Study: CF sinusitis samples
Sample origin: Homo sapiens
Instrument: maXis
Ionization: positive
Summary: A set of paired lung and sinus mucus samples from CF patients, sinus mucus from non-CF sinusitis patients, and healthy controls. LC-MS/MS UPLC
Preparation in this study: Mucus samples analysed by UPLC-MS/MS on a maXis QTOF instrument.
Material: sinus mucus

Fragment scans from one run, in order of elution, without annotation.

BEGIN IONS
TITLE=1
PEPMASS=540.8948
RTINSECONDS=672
132.991 10
135.003 32
135.097 22
144.078 13
150.126 16
158.963 12
181.082 19
197.971 14
200.954 100
226.956 59
227.958 17
237.110 16
243.943 18
254.283 16
265.963 16
269.029 13
269.078 14
269.940 13
270.993 26
275.118 14
283.265 12
301.103 12
312.332 14
380.428 15
403.212 12
420.852 14
443.112 15
464.523 16
493.558 15
494.530 15
538.314 27
538.400 13
538.619 11
538.785 14
539.289 15
539.344 18
END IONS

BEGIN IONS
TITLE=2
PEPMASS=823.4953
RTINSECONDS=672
135.067 20
150.124 16
158.967 75
165.144 14
225.099 16
226.956 100
227.113 21
265.969 34
270.989 21
294.960 14
336.928 16
344.870 18
350.940 13
362.931 18
366.896 21
423.215 21
430.910 19
434.900 15
440.151 18
440.201 14
457.905 20
463.239 14
466.844 14
494.563 13
525.276 14
551.896 16
619.529 24
620.527 15
621.562 14
626.853 20
651.989 20
656.846 15
705.677 14
707.788 20
712.901 14
751.553 15
END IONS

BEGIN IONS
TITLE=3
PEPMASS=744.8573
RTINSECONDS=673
157.129 41
190.917 36
226.952 79
249.174 47
259.918 48
265.968 78
270.976 56
294.942 64
302.146 44
334.239 37
336.934 47
362.933 65
395.037 35
401.939 43
404.915 49
430.921 40
432.924 34
469.941 62
469.997 34
472.909 100
474.952 32
494.571 33
499.914 32
511.123 34
540.904 47
543.860 40
543.934 37
605.913 38
608.888 70
628.832 50
675.388 34
676.894 38
677.577 45
692.411 62
700.732 42
742.638 37
END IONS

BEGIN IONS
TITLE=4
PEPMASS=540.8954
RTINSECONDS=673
129.986 12
132.963 17
134.076 19
135.009 21
150.131 17
162.937 14
167.004 11
178.004 19
197.985 18
198.078 18
200.953 100
225.102 16
226.950 43
240.912 17
266.979 20
270.965 17
271.985 16
281.302 18
282.311 15
285.319 25
291.198 18
312.980 11
315.898 20
319.271 13
398.891 16
432.188 17
436.460 22
481.300 17
492.564 13
493.536 18
494.523 11
536.086 11
538.305 23
538.407 25
538.804 41
539.333 24
END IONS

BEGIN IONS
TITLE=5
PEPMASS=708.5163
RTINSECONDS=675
90.977 10
136.005 10
162.046 10
179.956 9
197.954 10
197.974 14
226.957 32
228.961 11
232.893 22
257.147 12
270.971 12
311.334 13
323.009 11
368.078 9
381.294 10
390.871 10
394.895 11
427.233 11
458.846 10
458.940 10
462.922 9
507.006 10
514.919 11
547.398 11
551.329 42
552.340 22
553.339 10
573.874 12
607.394 82
607.474 9
608.392 25
608.719 12
663.463 100
664.458 34
665.469 14
685.417 11
END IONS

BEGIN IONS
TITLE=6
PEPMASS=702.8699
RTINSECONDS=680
158.967 10
161.940 4
184.077 5
200.948 5
226.954 100
227.958 4
228.237 5
228.957 6
256.969 4
265.960 5
279.270 5
284.936 5
292.963 5
294.940 16
329.248 4
337.281 4
340.296 4
362.932 28
363.939 4
365.003 4
365.943 4
430.916 14
432.924 4
457.211 4
480.824 5
494.558 5
524.829 4
560.442 5
602.846 4
614.078 4
619.857 4
624.876 5
640.882 4
670.396 4
699.657 4
700.616 4
END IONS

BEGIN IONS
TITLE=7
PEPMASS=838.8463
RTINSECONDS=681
120.991 8
129.990 8
158.966 17
173.080 19
176.140 10
197.976 8
200.951 8
216.928 10
226.953 84
231.099 12
294.948 8
295.948 13
317.109 9
362.929 100
363.950 7
430.918 90
431.925 9
432.924 8
438.845 10
454.368 8
465.208 9
498.911 30
499.908 16
508.149 9
565.131 7
566.893 10
574.838 9
587.094 9
654.929 8
680.746 8
681.775 9
696.823 9
709.822 10
770.870 9
781.576 9
805.707 7
END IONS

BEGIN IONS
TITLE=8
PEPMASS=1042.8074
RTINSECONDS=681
226.952 75
242.926 26
265.965 36
297.048 38
305.317 40
357.096 25
363.920 41
379.738 24
380.999 46
383.170 26
401.910 25
430.919 80
431.928 28
472.919 24
498.901 55
500.938 24
515.953 24
522.579 30
535.322 23
543.925 24
566.903 100
567.902 24
634.877 53
685.446 29
686.456 28
702.872 46
703.871 26
704.894 25
737.429 25
770.839 24
771.881 32
799.235 32
813.777 26
845.770 27
932.723 30
1037.763 24
END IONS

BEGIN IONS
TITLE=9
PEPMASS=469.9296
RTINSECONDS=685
129.989 100
132.986 25
151.071 37
158.975 26
173.123 24
181.084 10
183.061 26
191.112 25
197.978 51
200.144 19
200.953 68
226.952 99
235.097 18
265.965 61
266.967 17
268.960 20
274.957 25
287.144 19
300.892 16
329.179 19
335.776 12
336.262 9
336.924 29
337.043 21
371.211 16
385.187 25
401.140 22
403.180 18
413.296 25
427.241 21
451.222 10
466.470 13
467.313 22
467.554 18
467.812 35
469.927 25
END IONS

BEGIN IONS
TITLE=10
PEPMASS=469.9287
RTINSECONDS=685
129.988 42
132.993 14
158.969 48
162.830 7
197.932 28
197.979 85
198.232 9
198.966 20
200.954 81
202.160 9
209.083 21
221.978 22
226.953 22
227.957 16
242.928 22
265.965 100
266.993 22
267.985 8
268.025 17
268.970 14
270.991 19
333.948 17
337.069 18
385.179 11
406.206 15
407.274 22
421.273 27
430.848 22
432.415 16
445.230 15
467.300 8
467.536 18
468.230 19
468.368 18
END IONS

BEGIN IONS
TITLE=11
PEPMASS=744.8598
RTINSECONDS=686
146.000 18
158.966 33
164.003 18
185.999 20
200.956 40
204.077 18
226.953 49
227.960 16
265.966 61
266.965 20
268.962 17
270.979 35
271.991 15
334.956 17
336.931 100
337.921 16
362.930 27
364.953 20
374.343 18
390.977 18
401.945 33
404.918 51
430.919 33
446.878 17
447.913 19
459.887 16
470.818 20
473.200 17
494.565 15
498.914 19
625.812 16
673.155 15
689.843 15
714.948 20
715.416 17
719.879 15
END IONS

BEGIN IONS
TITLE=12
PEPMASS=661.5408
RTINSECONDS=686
123.097 19
129.990 17
135.004 20
140.960 17
150.133 17
158.965 22
200.959 20
216.928 20
226.953 83
242.928 22
250.952 19
254.280 16
265.964 41
275.132 16
283.326 18
298.917 19
305.212 21
310.927 18
321.241 23
321.833 23
354.281 21
366.916 17
394.250 20
421.857 18
434.910 16
440.155 16
459.862 17
494.576 23
527.414 15
537.931 16
626.344 20
626.866 18
632.341 15
659.521 21
659.660 17
661.546 100
END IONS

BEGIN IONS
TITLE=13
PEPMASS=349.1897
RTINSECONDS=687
144.934 36
152.069 23
226.035 14
237.113 25
349.186 100
END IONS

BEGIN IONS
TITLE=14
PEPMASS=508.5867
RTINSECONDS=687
158.973 10
162.937 9
197.974 8
198.075 7
226.950 8
233.057 7
242.277 12
251.145 10
256.296 6
268.299 11
282.311 6
300.230 4
305.167 10
310.215 9
321.151 9
324.936 11
330.900 7
358.240 10
370.886 9
371.153 9
371.183 6
371.190 11
433.227 9
470.269 11
474.235 9
483.939 12
484.278 10
492.538 6
506.387 10
506.572 12
508.587 100
END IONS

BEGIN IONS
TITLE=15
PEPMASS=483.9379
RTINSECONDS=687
158.958 41
179.102 79
201.086 74
216.919 60
226.952 55
232.927 49
239.084 22
243.946 59
259.287 50
281.016 63
282.261 26
282.981 54
283.158 21
300.871 57
336.923 44
350.235 15
357.163 44
369.193 70
413.276 49
419.265 40
426.444 32
439.463 32
464.542 46
476.969 28
479.502 26
479.908 37
481.271 67
481.522 45
481.557 50
482.265 54
482.309 100
482.422 68
483.935 91
END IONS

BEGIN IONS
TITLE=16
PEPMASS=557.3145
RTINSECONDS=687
122.099 47
129.992 34
135.003 100
138.069 39
158.968 48
177.113 45
180.068 43
200.947 55
218.922 43
223.014 43
226.956 75
235.219 48
242.934 41
276.935 36
289.161 35
294.939 94
298.919 34
300.933 43
314.171 49
330.891 43
349.164 36
362.937 52
378.908 40
420.313 35
421.363 38
434.914 40
444.899 63
448.853 43
502.890 39
503.896 51
513.618 45
513.625 41
554.386 77
555.286 44
555.374 42
557.312 60
END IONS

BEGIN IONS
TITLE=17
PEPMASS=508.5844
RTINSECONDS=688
140.960 7
150.126 11
177.108 8
200.955 7
226.957 9
227.257 7
228.243 6
230.929 10
235.137 6
240.912 6
241.157 6
242.290 8
244.973 5
268.321 7
272.937 5
282.301 7
287.923 6
306.173 5
341.195 6
344.224 10
361.184 11
366.895 5
370.874 7
371.150 8
371.196 7
389.181 7
393.275 5
441.217 6
442.312 5
478.557 6
492.555 6
506.343 5
506.581 7
508.586 100
END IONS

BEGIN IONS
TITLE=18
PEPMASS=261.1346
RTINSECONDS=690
59.987 8
119.081 84
121.081 71
138.092 59
149.101 50
177.129 76
191.143 72
205.126 55
206.138 84
206.229 14
218.146 100
219.147 43
231.144 30
233.164 21
233.921 33
244.120 57
245.104 63
246.174 54
247.171 53
248.126 72
END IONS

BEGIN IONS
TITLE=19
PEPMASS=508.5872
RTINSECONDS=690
129.990 8
135.002 7
158.966 10
171.976 6
188.101 10
200.954 9
200.966 10
201.046 6
206.121 9
218.923 7
236.990 8
238.952 6
242.284 9
248.939 9
254.286 9
256.296 7
263.118 7
267.123 6
296.733 8
297.240 6
300.930 7
317.219 7
330.893 9
338.990 7
340.909 7
353.255 12
380.863 8
381.193 6
402.820 10
404.840 7
450.499 6
480.850 7
506.266 6
506.552 8
506.585 15
508.586 100
END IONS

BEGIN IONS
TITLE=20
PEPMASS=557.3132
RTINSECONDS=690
130.935 17
132.988 21
135.002 17
137.056 27
148.999 20
158.966 18
197.977 22
200.956 16
209.086 16
216.922 50
218.927 18
226.957 100
286.945 17
287.208 18
294.943 26
309.991 19
352.904 38
355.038 17
355.083 20
357.156 23
362.926 18
373.262 21
376.900 21
381.197 20
406.973 17
412.973 19
420.852 17
420.888 20
421.886 22
422.892 16
430.915 34
444.899 17
490.235 18
539.802 17
554.316 19
554.550 18
END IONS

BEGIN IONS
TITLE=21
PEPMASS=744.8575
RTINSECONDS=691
132.986 12
135.005 14
158.965 27
198.955 15
200.953 39
226.953 100
265.962 25
268.876 13
270.982 37
275.997 15
276.947 20
294.939 16
333.957 16
336.931 45
356.919 18
362.925 25
376.893 12
379.928 13
382.306 14
404.916 35
405.028 15
405.926 13
407.155 15
412.900 13
430.931 17
434.898 25
469.920 16
472.907 21
579.119 15
579.916 15
610.090 13
709.817 13
714.400 16
714.895 13
742.437 14
742.648 13
END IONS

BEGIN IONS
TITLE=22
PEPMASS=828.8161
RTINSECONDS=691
112.898 16
129.985 21
158.968 42
197.084 17
200.962 15
216.923 19
226.954 100
227.956 15
236.978 25
268.955 17
270.978 34
309.003 15
336.927 19
352.920 16
353.917 18
354.896 20
362.934 29
364.953 20
420.888 18
421.906 20
430.922 26
446.903 22
473.243 15
474.955 15
489.892 19
490.874 15
498.900 20
506.947 15
573.483 18
576.867 17
624.821 18
625.871 18
693.894 18
711.185 16
768.755 15
796.862 17
END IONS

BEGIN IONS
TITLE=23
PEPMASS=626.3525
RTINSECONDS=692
200.953 28
201.971 29
216.922 33
226.954 62
286.915 25
294.939 49
298.030 21
313.198 24
350.902 27
352.898 100
354.895 27
357.145 23
362.932 73
401.942 28
420.879 22
420.906 29
421.922 23
422.882 45
422.949 28
423.936 23
430.902 25
430.932 23
448.891 30
488.876 40
490.869 24
497.839 30
522.570 22
531.328 26
534.852 30
551.288 25
576.834 28
599.864 29
623.389 30
624.612 22
624.682 23
626.355 55
END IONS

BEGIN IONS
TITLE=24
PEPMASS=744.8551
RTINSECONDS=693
158.963 30
164.090 25
216.934 18
218.923 26
226.956 42
265.966 25
266.986 22
269.947 19
270.975 41
311.921 19
336.937 26
351.171 18
362.926 19
401.951 48
402.960 22
404.925 100
406.965 26
430.919 39
437.189 20
456.922 19
464.332 16
471.945 20
472.909 66
498.915 19
515.881 17
537.903 23
542.948 24
570.889 27
608.883 19
664.606 20
674.591 17
676.868 18
678.961 17
702.492 22
714.405 33
744.851 23
END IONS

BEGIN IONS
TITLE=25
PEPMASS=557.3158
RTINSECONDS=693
129.992 16
158.963 23
159.966 12
164.143 14
216.930 20
217.080 15
218.920 11
226.955 100
227.950 13
268.964 10
270.985 13
283.929 12
284.916 14
287.073 11
294.949 12
308.908 14
344.918 10
352.902 14
352.952 11
353.902 12
354.904 20
365.908 15
398.883 13
416.887 11
420.882 14
427.225 12
442.300 11
466.857 12
467.860 15
488.843 11
490.887 10
502.876 14
517.528 11
554.354 15
555.319 11
557.314 14
END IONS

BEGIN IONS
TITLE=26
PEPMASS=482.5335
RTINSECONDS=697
133.089 11
142.940 5
158.963 8
200.949 20
207.108 8
226.956 8
230.255 12
230.926 10
254.290 20
255.290 17
256.261 8
256.895 13
258.285 9
268.295 12
269.944 9
282.313 21
283.332 9
325.212 7
332.190 9
345.236 9
346.250 7
352.829 8
368.972 5
373.269 9
400.104 8
436.497 7
442.325 9
443.326 7
446.315 11
460.891 6
464.534 12
465.524 17
466.517 8
466.746 6
480.562 12
482.536 100
END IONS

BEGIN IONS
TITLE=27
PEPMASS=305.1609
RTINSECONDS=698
48.958 4
91.053 32
161.120 40
212.239 67
212.905 14
213.242 28
275.125 33
288.211 27
305.159 100
END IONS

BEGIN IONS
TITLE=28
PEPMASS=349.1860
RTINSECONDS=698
163.051 16
171.102 23
215.030 20
347.181 24
347.251 15
349.184 100
END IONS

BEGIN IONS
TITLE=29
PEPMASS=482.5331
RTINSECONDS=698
101.012 14
136.116 19
157.181 17
158.958 13
208.948 11
209.074 12
226.263 16
226.960 9
230.929 10
232.936 10
254.286 21
255.296 13
258.279 23
260.284 9
265.969 8
270.985 12
275.171 7
282.319 29
283.326 10
286.318 12
302.146 10
302.839 4
332.179 7
340.362 11
387.879 15
413.272 11
464.516 10
464.541 19
465.392 5
465.517 10
465.547 13
480.548 11
482.532 100
END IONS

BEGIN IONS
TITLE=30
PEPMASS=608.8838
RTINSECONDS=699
129.992 15
135.004 12
158.966 30
200.954 100
201.953 11
205.054 13
220.120 10
223.957 13
226.954 18
259.056 10
265.971 18
266.983 10
268.968 18
269.003 15
270.976 24
282.321 12
315.015 13
336.926 19
337.928 10
353.233 9
378.931 12
409.333 10
432.258 12
440.373 11
456.871 12
466.870 10
468.863 9
469.243 9
476.887 14
509.851 13
538.827 10
574.885 12
589.174 20
603.755 17
605.409 10
605.443 25
END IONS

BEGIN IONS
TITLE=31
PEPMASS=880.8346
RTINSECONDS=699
110.128 33
158.964 26
217.100 53
226.956 90
226.983 37
333.952 29
362.933 46
381.302 29
423.244 35
465.246 26
469.931 30
472.906 66
474.933 26
498.909 28
537.922 65
540.900 68
541.913 27
566.913 26
606.948 31
608.891 100
609.922 25
634.885 29
676.861 34
703.885 28
716.828 26
744.864 49
768.793 34
770.853 26
781.771 35
782.773 26
797.441 31
798.250 32
809.813 34
811.258 35
836.397 34
878.699 27
END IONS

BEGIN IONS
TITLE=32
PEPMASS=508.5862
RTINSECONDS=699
98.919 2
107.966 3
129.990 4
158.965 3
200.953 6
236.996 3
239.848 2
242.286 2
258.272 2
263.198 3
270.313 3
282.308 2
294.944 3
298.925 2
303.119 3
320.125 2
362.858 2
371.169 5
375.083 3
381.314 2
424.498 2
441.316 3
447.299 2
464.547 3
465.328 3
469.204 2
476.283 2
490.261 2
506.337 2
506.581 5
507.064 2
508.587 100
END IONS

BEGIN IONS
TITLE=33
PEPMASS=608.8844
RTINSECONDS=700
107.973 15
123.040 10
135.009 13
158.968 16
197.979 10
199.981 13
200.954 100
201.959 18
226.955 41
227.963 10
251.129 12
265.963 9
268.967 10
270.980 21
281.142 13
293.137 11
336.930 23
336.988 12
337.065 13
338.931 11
341.030 11
345.148 13
352.900 12
359.288 10
370.165 16
378.912 9
383.201 11
413.284 11
420.860 10
430.910 12
520.906 9
542.130 10
543.285 10
587.016 15
606.438 10
607.306 12
END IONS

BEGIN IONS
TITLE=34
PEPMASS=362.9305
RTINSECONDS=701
90.978 51
158.965 100
160.190 5
209.080 13
226.954 10
226.984 17
230.056 11
231.065 12
232.059 15
295.086 11
341.133 17
361.184 13
361.279 7
END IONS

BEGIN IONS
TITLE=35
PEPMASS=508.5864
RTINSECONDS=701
129.997 5
158.960 3
171.105 2
197.977 2
226.954 2
227.092 2
234.128 3
238.952 2
242.283 2
254.280 3
256.298 3
269.300 3
270.326 2
283.111 2
284.328 4
298.921 3
329.804 2
336.934 3
371.169 3
371.204 3
372.059 1
372.167 1
374.174 2
398.875 2
402.002 2
405.228 4
422.847 2
471.098 3
472.386 3
505.573 1
506.289 3
506.369 2
506.454 3
506.566 3
508.586 100
END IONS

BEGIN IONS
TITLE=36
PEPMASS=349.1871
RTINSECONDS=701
188.112 23
201.001 19
210.262 3
249.014 14
293.134 26
347.210 20
347.247 21
349.186 100
END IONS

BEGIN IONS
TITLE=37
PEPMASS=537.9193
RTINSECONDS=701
90.977 15
123.044 13
129.989 59
132.990 15
158.970 13
162.942 13
174.948 12
175.958 16
181.090 18
196.939 15
200.954 100
201.962 11
216.919 15
226.950 24
226.972 16
248.942 11
265.963 34
282.321 14
284.298 16
287.164 15
297.165 13
303.230 11
309.987 19
326.333 14
390.851 10
413.288 12
434.894 13
435.230 11
469.329 11
479.263 13
482.536 10
513.303 15
520.584 11
535.308 13
535.561 15
536.261 12
END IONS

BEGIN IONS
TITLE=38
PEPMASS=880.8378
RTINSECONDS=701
90.975 20
135.053 19
158.964 41
200.959 25
208.017 25
226.953 100
242.929 20
250.174 20
265.963 38
269.999 27
270.998 24
281.940 28
336.931 21
340.083 20
360.333 27
362.929 57
367.028 21
401.938 30
404.911 39
406.953 23
422.945 26
430.923 48
432.937 19
471.919 21
472.907 52
475.944 21
498.905 34
540.900 43
576.294 25
605.904 18
608.880 34
698.810 24
719.852 19
744.477 19
753.852 22
754.524 24
END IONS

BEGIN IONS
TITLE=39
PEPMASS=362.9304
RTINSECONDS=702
158.965 100
161.854 4
226.952 32
227.032 13
230.063 29
231.058 15
232.065 13
241.061 7
282.877 13
287.157 16
309.140 17
343.283 17
350.157 11
361.190 12
361.241 8
END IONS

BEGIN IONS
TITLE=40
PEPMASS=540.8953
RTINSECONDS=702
111.047 17
123.044 13
123.099 13
129.992 33
135.006 52
158.966 48
197.982 14
198.975 14
200.953 100
205.059 19
210.054 17
210.083 14
226.949 45
228.965 9
230.941 14
243.940 16
252.142 18
254.283 14
265.964 16
270.984 15
271.125 14
282.315 12
299.161 12
301.317 13
330.897 12
366.918 14
391.221 15
402.848 11
447.918 9
472.244 12
482.536 15
515.185 11
537.350 16
538.296 15
538.603 17
538.794 14
END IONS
